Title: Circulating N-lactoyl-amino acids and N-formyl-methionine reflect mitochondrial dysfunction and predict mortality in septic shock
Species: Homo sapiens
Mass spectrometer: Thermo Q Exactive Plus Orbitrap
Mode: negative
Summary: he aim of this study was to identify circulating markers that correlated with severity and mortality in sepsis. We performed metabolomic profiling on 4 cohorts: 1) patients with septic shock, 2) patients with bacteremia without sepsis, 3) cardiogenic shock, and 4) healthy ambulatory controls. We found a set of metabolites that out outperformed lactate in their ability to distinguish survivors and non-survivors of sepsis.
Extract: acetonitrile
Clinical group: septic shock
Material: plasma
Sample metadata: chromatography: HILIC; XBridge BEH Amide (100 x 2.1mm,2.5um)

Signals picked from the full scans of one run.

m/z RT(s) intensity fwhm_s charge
272.098 305 5.8e5 12 -
624.340 305 5.4e5 3 -
99.046 305 4.8e5 13 -
179.045 305 3.9e5 12 -
201.113 305 2.8e5 5 -
264.073 305 2.7e5 12 -
371.126 305 2.1e5 16 -
179.135 305 2.0e5 12 -
179.083 305 1.8e5 12 -
344.134 305 1.6e5 19 -
89.052 305 1.4e5 13 -
86.001 305 1.2e5 12 -
313.105 305 1.0e5 13 -
124.052 305 9.6e4 8 -
185.105 305 9.3e4 9 -
224.066 305 7.8e4 9 -
305.119 306 7.8e5 6 -
129.019 306 4.6e5 26 -
113.020 306 4.5e5 9 -
110.045 306 3.6e5 10 -
178.977 306 3.2e5 6 -
145.039 306 2.4e5 12 -
259.077 306 2.3e5 14 -
179.138 306 2.3e5 3 -
361.124 306 2.2e5 12 -
88.997 306 2.2e5 6 -
73.018 306 2.1e5 13 -
327.101 306 2.0e5 14 -
225.054 306 1.8e5 14 -
89.053 306 1.7e5 8 -
219.046 306 1.6e5 8 -
86.025 306 1.6e5 40 -
156.067 306 1.5e5 13 -
271.067 306 1.4e5 15 -
185.160 306 1.3e5 8 -
127.051 306 9.1e4 7 -
216.099 307 7.2e5 7 -
143.024 307 5.7e5 14 -
145.062 307 4.0e5 13 -
179.094 307 3.7e5 7 -
253.057 307 3.5e5 15 -
321.080 307 3.5e5 15 -
312.093 307 3.1e5 8 -
407.096 307 2.8e5 14 -
92.032 307 2.8e5 12 -
96.018 307 2.4e5 13 -
325.126 307 2.3e5 7 -
201.038 307 2.2e5 12 -
314.092 307 2.1e5 12 -
413.620 307 1.9e5 12 -
184.992 307 1.8e5 12 -
307.084 307 1.7e5 12 -
318.113 307 1.3e5 8 -
331.145 307 1.3e5 8 -
199.007 307 8.8e4 7 -
178.044 307 7.3e4 17 -
275.108 308 4.6e5 12 -
120.057 308 4.0e5 13 -
127.001 308 3.9e5 14 -
377.146 308 1.9e5 14 -
293.176 308 1.8e5 19 -
243.135 308 1.7e5 15 -
113.019 308 1.5e5 10 -
133.051 308 1.4e5 12 -
195.051 308 1.2e5 22 -
235.020 308 1.1e5 13 -
215.104 308 8.5e4 8 -
76.040 309 7.5e5 10 -
364.137 309 5.9e5 12 -
567.317 309 4.4e5 17 1
411.130 309 4.0e5 7 -
171.066 309 3.9e5 6 -
135.048 309 3.8e5 10 -
104.062 309 2.9e5 12 -
215.042 309 2.8e5 16 -
303.112 309 2.3e5 10 -
329.110 309 1.8e5 14 -
111.009 309 1.6e5 15 -
183.061 309 1.6e5 13 -
91.059 309 1.4e5 10 -
130.041 309 1.2e5 7 -
182.057 309 1.2e5 5 -
283.264 309 1.0e5 17 -
226.084 309 9.4e4 13 -
91.004 309 9.3e4 12 -
159.030 309 8.0e4 15 -
148.052 311 8.6e5 12 -
104.035 311 8.5e5 12 -
225.062 311 8.1e5 13 -
122.045 311 7.7e5 12 -
115.040 311 6.7e5 14 -
112.017 311 6.2e5 10 -
378.151 311 6.1e5 16 -
553.189 311 5.9e5 16 1
117.019 311 5.2e5 14 -
102.046 311 5.2e5 12 -
107.035 311 5.0e5 13 -
231.082 311 4.8e5 12 -
81.035 311 4.7e5 10 -
190.054 311 4.5e5 5 -
